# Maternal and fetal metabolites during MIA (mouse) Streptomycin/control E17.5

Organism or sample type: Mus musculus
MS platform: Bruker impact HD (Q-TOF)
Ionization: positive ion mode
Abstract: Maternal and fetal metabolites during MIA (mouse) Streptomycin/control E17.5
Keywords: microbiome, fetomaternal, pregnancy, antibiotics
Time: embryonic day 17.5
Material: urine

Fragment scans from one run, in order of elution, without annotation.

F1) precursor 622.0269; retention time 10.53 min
117.091 / 11%; 165.962 / 10%; 312.360 / 12%; 382.808 / 12%; 389.782 / 13%; 402.700 / 11%; 452.729 / 17%; 559.027 / 12%; 598.795 / 12%; 622.028 / 100%

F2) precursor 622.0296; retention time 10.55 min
315.043 / 10%; 382.764 / 11%; 513.327 / 11%; 516.231 / 16%; 520.573 / 12%; 587.236 / 11%; 619.355 / 11%; 619.432 / 11%; 620.365 / 22%; 622.023 / 100%

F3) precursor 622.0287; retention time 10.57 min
253.183 / 13%; 350.729 / 9%; 391.980 / 10%; 455.993 / 9%; 504.788 / 10%; 506.665 / 10%; 540.008 / 10%; 619.353 / 15%; 620.357 / 16%; 622.030 / 100%

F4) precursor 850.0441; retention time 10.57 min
248.917 / 8%; 675.974 / 12%; 706.546 / 8%; 743.565 / 7%; 800.594 / 12%; 807.033 / 9%; 807.995 / 100%; 808.999 / 13%; 846.629 / 8%; 850.045 / 32%

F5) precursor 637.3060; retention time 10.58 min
147.120 / 10%; 337.017 / 16%; 393.087 / 24%; 430.780 / 9%; 469.114 / 10%; 525.180 / 11%; 578.606 / 9%; 581.245 / 76%; 582.248 / 35%; 637.304 / 100%

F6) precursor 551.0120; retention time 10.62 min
95.030 / 19%; 133.977 / 17%; 300.891 / 19%; 526.992 / 18%; 527.998 / 52%; 528.508 / 18%; 529.001 / 21%; 536.991 / 100%; 537.484 / 26%; 539.493 / 36%

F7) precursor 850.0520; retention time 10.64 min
195.018 / 19%; 451.953 / 12%; 499.114 / 13%; 618.986 / 12%; 655.771 / 17%; 807.922 / 12%; 807.992 / 100%; 809.015 / 18%; 820.536 / 12%; 850.046 / 72%

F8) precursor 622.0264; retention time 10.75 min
184.068 / 12%; 264.930 / 11%; 273.984 / 10%; 352.906 / 10%; 393.972 / 12%; 540.015 / 15%; 609.550 / 10%; 619.364 / 14%; 620.370 / 17%; 622.021 / 100%

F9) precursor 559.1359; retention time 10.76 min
80.950 / 5%; 117.091 / 6%; 225.034 / 6%; 342.253 / 6%; 371.090 / 6%; 439.748 / 5%; 476.842 / 5%; 492.721 / 5%; 514.432 / 8%; 559.134 / 100%

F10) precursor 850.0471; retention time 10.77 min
185.951 / 9%; 273.902 / 8%; 364.755 / 7%; 520.679 / 8%; 543.966 / 8%; 675.978 / 13%; 789.542 / 8%; 807.995 / 100%; 809.004 / 18%; 850.053 / 22%

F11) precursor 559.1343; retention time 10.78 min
118.040 / 7%; 184.895 / 7%; 319.797 / 7%; 344.761 / 9%; 399.239 / 9%; 501.773 / 11%; 523.906 / 8%; 549.032 / 12%; 556.354 / 11%; 559.130 / 100%

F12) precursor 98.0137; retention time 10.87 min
88.003 / 53%; 92.947 / 42%; 98.013 / 100%

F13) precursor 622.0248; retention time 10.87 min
152.948 / 15%; 175.141 / 19%; 196.972 / 16%; 249.019 / 14%; 331.957 / 26%; 515.326 / 14%; 578.726 / 15%; 619.356 / 18%; 619.387 / 28%; 622.033 / 100%

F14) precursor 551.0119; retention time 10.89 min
87.045 / 73%; 117.094 / 34%; 168.076 / 26%; 480.737 / 27%; 527.997 / 100%; 537.004 / 38%; 537.497 / 41%; 537.993 / 48%; 539.011 / 32%; 539.495 / 48%

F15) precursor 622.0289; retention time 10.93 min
184.890 / 14%; 228.901 / 8%; 254.923 / 10%; 319.841 / 11%; 342.766 / 8%; 351.955 / 8%; 525.657 / 8%; 570.188 / 10%; 619.371 / 11%; 622.027 / 100%

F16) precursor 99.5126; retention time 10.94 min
74.938 / 6%; 83.997 / 7%; 87.987 / 6%; 88.004 / 31%; 89.002 / 7%; 94.944 / 7%; 97.010 / 100%; 97.084 / 7%

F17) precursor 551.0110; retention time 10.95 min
115.963 / 39%; 117.960 / 49%; 200.116 / 44%; 203.102 / 38%; 310.308 / 51%; 506.781 / 43%; 527.994 / 100%; 528.977 / 38%; 537.005 / 78%; 537.997 / 61%

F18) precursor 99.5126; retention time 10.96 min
74.930 / 7%; 88.005 / 70%; 90.947 / 15%; 91.962 / 10%; 92.946 / 12%; 95.999 / 19%; 97.010 / 100%

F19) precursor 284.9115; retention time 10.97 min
98.991 / 39%; 115.960 / 28%; 225.903 / 35%; 228.899 / 77%; 254.898 / 34%; 256.888 / 34%; 261.897 / 100%; 263.869 / 29%; 277.909 / 46%; 279.900 / 29%

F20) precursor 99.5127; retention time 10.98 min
77.933 / 12%; 78.999 / 14%; 88.005 / 38%; 92.952 / 18%; 97.011 / 100%; 98.003 / 12%

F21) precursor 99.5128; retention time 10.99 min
74.936 / 11%; 88.002 / 22%; 89.000 / 11%; 97.010 / 100%; 98.005 / 21%

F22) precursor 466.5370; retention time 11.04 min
82.946 / 6%; 149.028 / 6%; 175.961 / 6%; 296.759 / 6%; 299.203 / 6%; 332.771 / 6%; 424.792 / 10%; 462.729 / 5%; 464.049 / 5%; 466.536 / 100%

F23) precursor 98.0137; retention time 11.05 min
74.929 / 54%; 87.004 / 29%; 88.005 / 100%; 89.007 / 85%

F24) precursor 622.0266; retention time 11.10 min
81.029 / 9%; 83.021 / 10%; 99.081 / 10%; 261.961 / 12%; 456.983 / 10%; 530.848 / 10%; 582.881 / 11%; 619.358 / 29%; 620.109 / 11%; 622.034 / 100%

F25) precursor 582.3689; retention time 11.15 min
87.045 / 12%; 198.090 / 4%; 200.123 / 8%; 229.144 / 10%; 258.156 / 4%; 287.695 / 5%; 296.195 / 5%; 579.890 / 10%; 580.383 / 11%; 582.371 / 100%

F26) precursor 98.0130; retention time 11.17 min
90.946 / 48%; 98.016 / 100%

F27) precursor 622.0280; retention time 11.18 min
245.944 / 13%; 270.983 / 13%; 311.949 / 10%; 412.712 / 14%; 413.968 / 13%; 540.003 / 19%; 556.632 / 15%; 619.349 / 15%; 620.381 / 11%; 622.033 / 100%

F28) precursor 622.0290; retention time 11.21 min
187.095 / 10%; 244.934 / 13%; 262.188 / 10%; 353.948 / 11%; 363.910 / 12%; 471.316 / 13%; 556.555 / 11%; 619.303 / 11%; 619.365 / 34%; 622.029 / 100%

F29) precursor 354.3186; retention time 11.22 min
75.027 / 21%; 103.061 / 19%; 131.089 / 15%; 184.071 / 21%; 295.275 / 26%; 313.286 / 19%; 331.303 / 100%; 338.772 / 34%; 343.290 / 27%; 354.320 / 76%

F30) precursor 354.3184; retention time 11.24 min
184.072 / 16%; 264.265 / 11%; 308.917 / 10%; 313.291 / 12%; 329.770 / 9%; 331.242 / 10%; 331.304 / 50%; 332.306 / 15%; 333.306 / 8%; 354.320 / 100%
